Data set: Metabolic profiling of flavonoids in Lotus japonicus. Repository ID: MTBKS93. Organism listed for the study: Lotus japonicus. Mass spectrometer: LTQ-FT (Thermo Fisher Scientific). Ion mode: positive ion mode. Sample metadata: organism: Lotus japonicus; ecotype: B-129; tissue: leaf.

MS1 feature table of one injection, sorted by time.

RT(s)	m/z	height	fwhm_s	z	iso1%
2423	261.1319	3.7e4	13	-	-
2423	1117.1502	2.4e4	21	-	-
2424	250.2104	5.2e4	14	-	-
2426	316.0037	1.1e5	8	1	12
2426	417.1122	2.1e4	10	-	-
2427	483.0293	3.8e4	11	-	-
2427	271.1854	3.2e4	11	-	-
2428	479.0343	1.1e5	11	1	21
2428	252.2180	7.2e4	6	-	-
2428	1023.3410	5.9e4	8	1	55
2428	250.0864	2.1e4	11	-	-
2429	272.1924	9.1e4	10	-	-
2433	267.2370	3.7e4	24	-	-
2433	679.2415	2.3e4	6	-	-
2435	272.1924	8.7e4	14	1	9
2437	284.2079	3.0e4	27	-	-
2439	267.2369	3.2e4	12	-	-
2441	665.2849	3.9e4	9	1	41
2442	378.0310	2.6e4	19	-	-
2443	271.1854	3.4e4	18	-	-
2444	252.2179	7.3e4	19	-	-
2448	250.2104	5.2e4	17	-	-
2448	715.3422	2.8e4	8	-	-
2449	486.2566	2.4e4	10	1	31
2449	491.2120	2.4e4	12	-	-
2451	272.1924	8.4e4	8	-	-
2451	469.2301	2.0e4	11	-	-
2452	252.2179	7.5e4	10	-	-
2452	261.1319	3.5e4	18	-	-
2453	709.2739	2.9e4	8	1	44
2454	272.1924	8.4e4	4	-	-
2457	271.1855	3.2e4	9	-	-
2459	376.0340	3.1e4	40	-	-
2460	272.1924	9.3e4	8	-	-
2463	523.3501	2.5e4	9	1	35
2465	817.4288	7.3e4	7	1	41
2465	409.2175	3.6e4	8	2	38
2466	272.1924	8.3e4	4	-	-
2467	271.1855	3.3e4	8	-	-
2471	267.2370	3.7e4	42	-	-
2471	1118.7303	2.3e4	75	-	-
2472	376.0340	3.3e4	28	-	-
2472	476.2512	3.2e4	12	-	-
2474	519.1987	3.6e4	6	1	23
2474	259.6052	2.2e4	10	2	38
2475	252.2179	7.5e4	20	-	-
2475	250.2104	5.6e4	27	-	-
2475	581.1237	5.2e4	11	1	21
2476	1037.4146	2.7e4	7	1	49
2476	501.1990	2.5e4	9	-	-
2476	259.6062	2.4e4	10	2	35
2476	344.2293	2.1e4	99	-	-
2477	279.0818	2.4e4	8	-	-
2477	583.1206	2.5e4	10	-	-
2478	627.2893	7.2e4	8	1	25
2479	649.2713	2.2e4	9	-	-
2481	295.2685	5.6e4	7	-	-
2481	261.1319	4.0e4	22	-	-
2489	328.2344	2.2e4	139	-	-
2491	667.3007	4.6e4	10	1	42
2493	295.2685	5.3e4	7	-	-
2493	261.1319	3.8e4	8	-	-
2493	376.0340	3.4e4	75	-	-
2494	379.0402	9.7e4	1364	-	-
2495	635.2005	3.1e4	9	1	25
2496	963.3984	2.8e4	8	1	44
2500	683.2583	2.1e4	9	1	40
2501	252.2179	7.0e4	12	-	-
2502	271.1855	3.3e4	15	-	-
2503	378.0309	2.9e4	90	1	23
2505	284.2079	2.9e4	49	-	-
2505	841.2809	3.7e4	9	1	36
2507	272.1924	9.0e4	25	-	-
2507	609.2690	2.0e4	60	-	-
2507	461.2402	3.7e4	10	-	-
2508	995.9213	2.1e4	6	-	-
2509	267.2369	3.4e4	4	-	-
2510	295.2684	4.8e4	9	-	-
2511	815.2804	2.1e4	27	1	44
2512	261.1319	3.8e4	14	-	-
2515	252.2179	7.3e4	11	-	-
2518	607.2051	3.0e4	9	1	29
2519	295.2684	5.1e4	9	-	-
2519	250.2104	5.2e4	42	-	-
2522	271.1855	3.5e4	18	-	-
2525	272.1924	9.7e4	9	1	8
2525	252.2179	6.8e4	9	-	-
2528	328.2343	2.0e4	51	-	-
2529	305.1583	3.2e4	154	-	-
2530	597.2420	9.6e4	10	1	25
2530	619.2242	4.0e4	8	1	21
2530	614.2688	4.0e4	8	1	30
2535	250.2103	5.3e4	6	-	-
2536	252.2179	7.3e4	7	-	-
2537	261.1319	3.3e4	7	-	-
2543	506.3669	2.0e4	189	-	-
2544	250.2104	5.3e4	23	-	-
2545	593.2835	3.5e4	8	1	29
2546	261.1319	4.0e4	13	-	-
2546	1143.5644	2.9e4	10	1	55
2548	600.7805	4.8e4	10	2	63
2550	505.3635	6.8e4	260	-	-
2552	378.0308	3.1e4	36	-	-
2553	272.1924	8.9e4	16	-	-
2553	252.2179	7.6e4	14	-	-
2553	667.3009	5.9e4	10	1	35
2554	271.1855	3.4e4	12	-	-
2558	252.2179	7.4e4	4	-	-
2562	252.2179	8.7e4	4	-	-
2564	261.1319	3.7e4	22	-	-
2564	499.2173	2.1e4	9	-	-
2565	459.2245	5.5e4	12	1	28
2566	646.2886	3.4e4	8	2	59
2568	376.0340	3.4e4	39	-	-
2568	886.3672	2.3e4	8	1	49
2569	305.1583	3.2e4	27	-	-
2570	272.1924	8.4e4	7	-	-
2571	295.2684	4.9e4	4	-	-
2575	272.1924	8.1e4	7	-	-
2575	463.3162	3.4e4	20	1	30
2579	272.1924	8.4e4	7	-	-
2582	271.1854	3.3e4	14	-	-
2583	250.2104	5.8e4	24	-	-
2583	261.1319	3.7e4	17	-	-
2584	802.4478	2.9e4	8	1	37
2585	878.1274	4.2e4	7	3	124
2585	457.2089	2.5e4	11	-	-
2586	328.2343	2.2e4	176	-	-
2589	250.2103	5.1e4	4	-	-
2589	787.3638	3.9e4	8	1	37
2591	989.3330	4.1e4	18	1	55
2592	250.2104	5.3e4	5	-	-
2592	284.2079	2.7e4	15	-	-
2593	295.2684	5.5e4	33	-	-
2593	305.1583	3.2e4	22	-	-
2595	284.2078	2.6e4	6	-	-
2598	771.2173	2.0e4	8	1	41
2601	272.1924	8.9e4	22	-	-
2601	401.1823	2.6e4	10	-	-
2604	719.1832	8.9e4	10	1	33
2604	521.1678	2.5e4	9	1	35
2604	679.1905	2.2e4	9	-	-
2605	759.1150	2.2e4	9	-	-
2609	585.7752	2.3e4	7	2	71
2610	1092.0726	3.9e4	7	1	44
2610	267.2370	3.3e4	7	-	-
2611	459.2246	1.3e5	9	1	21
2611	285.1707	7.3e4	4	-	-
2611	487.2055	2.1e4	6	-	-
2612	465.2245	4.8e4	9	-	-
2612	447.2156	2.4e4	5	-	-
2613	712.3265	2.3e4	15	-	-
2614	261.1319	4.4e4	22	-	-
2614	482.2525	3.5e4	5	1	30
2614	286.1741	2.0e4	5	-	-
2615	295.2685	6.1e4	10	-	-
2615	531.1452	5.5e4	11	1	23
2615	376.0340	3.2e4	49	-	-
2616	250.2104	5.7e4	22	-	-
2616	519.1551	4.4e4	11	-	-
2616	983.3850	3.2e4	9	1	34
2616	948.4400	3.0e4	6	2	121
2616	518.1471	3.0e4	10	-	-
2616	973.4306	2.8e4	9	1	60
2616	982.3781	2.0e4	6	-	-
2617	911.4553	1.3e5	7	1	43
2617	484.2090	1.0e5	9	2	43
2617	991.3801	7.5e4	7	1	46
2617	510.2935	4.8e4	9	-	-
2617	1042.5354	3.9e4	11	2	111
2617	967.4125	3.4e4	10	1	53
2617	305.1583	3.2e4	21	-	-
2617	503.1915	3.2e4	11	-	-
2617	284.2078	2.8e4	4	-	-
2617	627.2896	2.3e4	6	-	-
2618	252.2180	8.4e4	7	-	-
2618	252.0947	7.1e4	10	2	23
2618	716.3236	6.6e4	7	2	78
2618	1073.5151	6.4e4	9	1	58
2618	995.3774	2.3e4	8	-	-
2618	509.1998	3.6e4	13	-	-
2618	378.0309	3.0e4	126	-	-
2618	1043.5397	2.5e4	9	-	-
2619	267.2370	3.8e4	16	-	-
2620	284.2079	2.6e4	4	-	-
2621	261.1326	3.2e4	5	-	-
2622	712.8281	2.0e4	16	-	-
2623	295.2685	5.1e4	10	-	-
2624	261.1319	4.2e4	20	-	-
2624	1135.5612	2.0e4	9	1	63
2625	1121.5823	1.0e5	10	1	59
2629	470.3592	3.4e4	237	-	-
2631	451.2558	3.1e4	10	-	-
2632	272.1924	9.1e4	16	1	9
2633	252.2179	8.0e4	16	-	-
2634	267.2370	3.2e4	14	-	-
2635	272.1924	8.2e4	20	-	-
2635	1075.3508	4.7e4	10	1	55
2635	685.4041	2.8e4	11	-	-
2635	609.2691	2.3e4	121	-	-
2636	271.1854	3.2e4	24	-	-
2636	1093.3615	2.5e4	9	1	52
2644	481.2066	7.8e4	10	1	20
2644	441.2139	3.4e4	11	1	32
2645	476.2511	8.0e4	10	1	23
2645	665.2851	2.9e4	13	1	30
2647	250.2103	4.5e4	6	-	-
2648	267.2369	3.2e4	5	-	-
2651	261.1319	3.7e4	12	-	-
2651	267.2370	3.2e4	6	-	-
2652	250.2104	4.8e4	7	-	-
2653	1075.3515	7.2e4	26	1	60
2653	465.2351	2.1e4	9	-	-
2654	295.2685	5.5e4	27	1	8
2656	377.0431	1.0e5	849	-	-
2656	272.1924	9.4e4	26	-	-
2656	376.0340	3.4e4	43	1	21
2657	326.0241	6.6e4	4	-	-
2658	305.1583	3.1e4	32	-	-
2658	575.1626	2.2e4	22	-	-
2659	535.1472	3.1e4	10	1	31
2660	433.1148	6.9e4	10	1	19
2660	560.2363	3.0e4	10	-	-
2661	565.1918	2.6e4	9	-	-
2662	327.0274	8.2e4	5	-	-
2665	252.2179	8.3e4	9	-	-
2665	284.2078	2.8e4	12	-	-
2667	1093.3622	8.8e4	12	1	71
2667	1128.4006	3.0e4	9	1	65
2668	533.1316	3.5e4	11	-	-
2669	261.1319	4.6e4	11	-	-
2669	1133.3562	2.7e4	24	1	62
2670	326.0196	7.4e4	7	1	33
2670	344.2293	2.1e4	131	-	-
2671	1102.7069	4.3e4	789	-	-
2671	513.0581	3.5e4	15	-	-
2672	767.1001	3.1e4	13	1	39
2672	254.5322	2.7e4	13	-	-
2672	268.1334	2.1e4	12	-	-
2672	831.3523	6.4e4	16	1	44
2672	469.1228	5.9e4	12	1	28
2673	1101.7035	6.1e4	794	-	-
2673	451.2558	5.1e4	7	-	-
2673	372.0216	3.8e4	17	-	-
2673	253.5335	2.8e4	14	-	-
2674	467.1258	7.8e4	14	-	-
2674	329.0261	5.9e4	20	-	-
2674	509.0530	4.5e4	14	-	-
2674	254.5331	2.6e4	13	-	-
2675	264.1021	4.4e4	14	-	-
2675	374.0186	3.8e4	15	-	-
2675	253.5343	2.8e4	11	-	-
2675	449.1378	2.7e4	11	-	-
2676	261.1319	4.3e4	23	-	-
2676	662.0279	2.6e4	30	-	-
2678	272.1924	8.2e4	6	-	-
2678	664.0254	2.2e4	24	-	-
2678	650.7745	2.1e4	11	-	-
2679	329.0243	2.9e4	22	-	-
2680	632.8041	2.1e4	11	-	-
2681	650.2730	3.9e4	13	1	38
2681	713.3263	2.4e4	7	-	-
2681	953.4803	2.1e4	7	-	-
2683	295.2684	5.0e4	6	-	-
2685	272.1924	8.5e4	5	-	-
2687	252.2179	6.9e4	12	1	20
2690	457.2088	3.4e4	11	-	-
2691	250.2103	4.7e4	5	-	-
2692	272.1924	8.1e4	7	1	9
2692	487.2170	2.9e4	8	-	-
2692	447.2243	2.8e4	9	1	25
2693	271.1854	3.5e4	44	-	-
2693	482.2617	2.4e4	8	-	-
2696	727.2115	2.3e4	10	1	34
2697	250.2103	5.1e4	9	-	-
2697	459.2244	3.6e4	10	-	-
2699	295.2684	4.8e4	5	-	-
2699	709.2742	2.6e4	9	1	37
2702	252.2179	7.5e4	11	-	-
2704	271.1854	3.2e4	4	-	-
2707	272.1924	8.5e4	16	1	9
2707	250.2103	4.8e4	12	-	-
2707	888.4491	4.7e4	9	1	48
2708	271.1855	3.3e4	6	-	-
2709	376.0339	3.0e4	6	-	-
2714	272.1923	9.2e4	4	-	-
2714	376.0338	3.0e4	6	-	-
2715	305.1583	3.0e4	9	-	-
2718	250.2104	5.0e4	9	-	-
2718	284.2079	2.8e4	81	-	-
2719	945.5115	2.5e4	9	1	53
2720	272.1924	8.2e4	9	-	-
2720	252.2179	7.2e4	31	-	-
2723	408.2245	1.3e5	13	1	20
2724	272.1924	8.8e4	4	-	-
2724	261.1318	3.6e4	8	-	-
2727	250.2103	4.6e4	4	-	-
2728	261.1319	3.9e4	7	-	-
2732	271.1854	3.4e4	23	-	-
2733	769.3890	2.4e4	9	1	34
2733	609.2687	2.1e4	40	-	-
2734	897.2861	2.0e4	9	1	53
2736	272.1924	9.1e4	9	1	7
2738	848.3958	4.2e4	10	1	49
2738	271.1853	3.2e4	10	-	-
2738	479.2144	9.8e4	9	1	25
2738	399.2006	2.4e4	10	-	-
2740	252.2179	6.7e4	8	-	-
2740	501.1965	4.2e4	9	1	20
2740	496.2411	3.2e4	10	-	-
2740	378.0307	2.9e4	50	-	-
2740	461.2037	2.2e4	9	1	19
2741	377.2186	3.4e4	10	1	18
2741	671.4372	2.2e4	8	-	-
2743	295.2684	5.2e4	35	-	-
2744	261.1319	3.7e4	16	-	-
2744	305.1583	3.2e4	36	-	-
2744	685.4038	2.6e4	12	-	-
2746	272.1924	8.9e4	14	1	7
2746	250.2104	5.0e4	31	-	-
2747	376.0339	3.3e4	39	-	-
2747	271.1855	3.3e4	7	-	-
2751	328.2343	2.1e4	37	-	-
2752	771.4049	7.2e4	11	1	39
2755	377.2185	5.5e4	10	1	18
2755	399.2006	4.1e4	9	1	19
2756	252.2179	7.1e4	17	-	-
2756	394.2452	3.4e4	9	-	-
2763	272.1924	9.4e4	11	-	-
2764	250.2104	5.0e4	15	-	-
2767	897.2862	3.9e4	10	1	56
2767	271.1855	3.5e4	17	-	-
2770	252.2179	7.6e4	9	-	-
2770	453.2714	2.7e4	9	-	-
2771	272.1924	9.8e4	9	-	-
2772	305.1583	3.4e4	123	-	-
2772	376.0338	2.9e4	22	-	-
2772	349.1847	2.1e4	280	-	-
2773	769.3892	3.2e4	11	1	38
2774	252.2179	8.1e4	7	-	-
2775	267.2370	3.6e4	19	-	-
2776	250.2104	4.7e4	6	-	-
2779	377.2185	2.0e4	12	-	-
2781	271.1854	3.9e4	19	-	-
2782	272.1924	1.0e5	26	-	-
2782	295.2684	5.1e4	10	-	-
2782	250.2103	4.8e4	10	-	-
2783	267.2369	3.3e4	4	-	-
2785	252.2179	7.6e4	11	-	-
2789	376.0339	3.0e4	29	-	-
2791	267.2370	3.6e4	10	-	-
2791	479.1906	2.2e4	11	-	-
2792	975.5218	2.1e4	7	-	-
2793	771.4051	5.1e4	13	-	-
2794	271.1854	3.5e4	8	-	-
2795	769.3892	5.1e4	10	1	38
2795	751.3786	3.0e4	9	1	49
2795	609.2688	2.1e4	38	-	-
2796	772.4077	2.4e4	10	-	-
2796	786.4159	2.1e4	9	-	-
2797	683.3883	4.0e4	9	1	37
2798	252.2180	7.0e4	7	-	-
2799	866.4068	1.1e5	10	1	44
2799	267.2370	3.4e4	8	-	-
2800	431.2294	3.1e4	9	1	23
2800	449.2402	2.4e4	9	-	-
2801	471.2222	5.3e4	10	1	21
2802	250.2103	5.0e4	14	-	-
2802	261.1319	3.6e4	20	-	-
2802	1105.5857	3.2e4	10	1	65
2802	466.2667	2.9e4	9	-	-
2803	377.0430	9.6e4	30	-	-
2805	271.1854	3.6e4	7	-	-
2806	250.2103	6.0e4	8	-	-
2807	295.2684	5.1e4	10	-	-
2811	267.2370	3.5e4	10	-	-
2811	376.0338	2.8e4	7	-	-
2811	284.2079	2.5e4	21	-	-
2812	250.2103	4.7e4	7	-	-
2812	870.4384	3.0e4	7	1	37
2813	272.1924	9.3e4	25	-	-
2813	252.2179	7.4e4	19	-	-
2814	261.1319	4.1e4	7	-	-
2814	1001.0791	3.6e4	8	2	95
2814	607.2051	3.1e4	11	1	29
2815	267.2372	3.2e4	4	-	-
2818	271.1854	3.5e4	12	-	-
2819	284.2078	2.6e4	6	-	-
2822	261.1319	3.7e4	15	1	18
2823	679.2420	3.0e4	11	1	36
2826	376.0338	3.0e4	13	-	-
2828	252.2179	6.9e4	11	-	-
2829	295.2684	5.2e4	31	-	-
2830	272.1924	9.6e4	6	-	-
2831	271.1854	3.4e4	4	-	-
2836	864.3907	2.1e4	9	-	-
2840	250.2103	4.7e4	9	-	-
2840	261.1319	4.2e4	21	-	-
2842	378.0307	3.0e4	126	-	-
2844	272.1924	9.3e4	21	-	-
